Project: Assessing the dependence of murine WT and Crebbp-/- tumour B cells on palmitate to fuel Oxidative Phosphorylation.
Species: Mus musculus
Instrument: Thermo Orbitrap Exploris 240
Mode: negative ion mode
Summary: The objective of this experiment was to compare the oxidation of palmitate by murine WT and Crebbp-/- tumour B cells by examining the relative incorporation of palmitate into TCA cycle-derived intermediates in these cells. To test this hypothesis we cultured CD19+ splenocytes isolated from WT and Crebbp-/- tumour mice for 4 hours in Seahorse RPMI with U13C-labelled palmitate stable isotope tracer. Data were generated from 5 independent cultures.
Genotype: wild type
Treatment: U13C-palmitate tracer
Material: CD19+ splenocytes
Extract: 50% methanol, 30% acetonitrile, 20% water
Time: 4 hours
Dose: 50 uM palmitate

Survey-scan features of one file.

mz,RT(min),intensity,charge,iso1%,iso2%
367.105,7.40,4.5e4,-,-,-
125.007,7.42,2.7e5,-,-,-
811.588,7.42,2.2e5,1,65,18
874.597,7.42,1.5e5,1,76,-
886.085,7.42,1.2e5,-,-,-
106.041,7.42,9.9e4,-,-,-
83.232,7.42,4.6e4,-,-,-
97.122,7.42,3.6e4,-,-,-
79.957,7.43,3.9e5,-,-,-
125.004,7.43,1.4e5,-,-,-
298.024,7.43,1.3e5,-,-,-
329.124,7.43,9.6e4,-,-,-
363.074,7.43,4.6e4,-,-,-
753.073,7.43,4.2e4,-,-,-
83.025,7.43,3.9e4,-,-,-
316.034,7.45,6.9e5,1,11,5
130.051,7.45,4.4e5,1,7,-
896.078,7.45,1.5e5,-,-,-
885.087,7.45,1.2e5,-,-,-
134.865,7.45,7.8e4,-,-,-
124.026,7.45,4.6e4,-,-,-
300.039,7.46,5.2e5,1,10,6
174.017,7.46,3.8e5,1,7,-
154.041,7.46,2.6e5,-,-,-
341.979,7.46,5.7e4,-,-,-
134.866,7.46,4.6e4,-,-,-
254.034,7.46,4.4e4,-,-,-
183.066,7.46,3.6e4,-,-,-
124.010,7.48,4.4e5,1,7,-
646.048,7.48,2.8e5,1,15,-
124.011,7.48,1.3e5,-,-,-
408.044,7.48,7.4e4,-,-,-
772.066,7.48,5.1e4,-,-,-
435.929,7.48,4.1e4,-,-,-
402.946,7.48,4.0e4,-,-,-
506.125,7.48,3.8e4,-,-,-
224.803,7.48,3.5e4,-,-,-
318.096,7.49,1.8e5,1,12,-
523.029,7.49,8.1e4,-,-,-
411.984,7.49,7.6e4,-,-,-
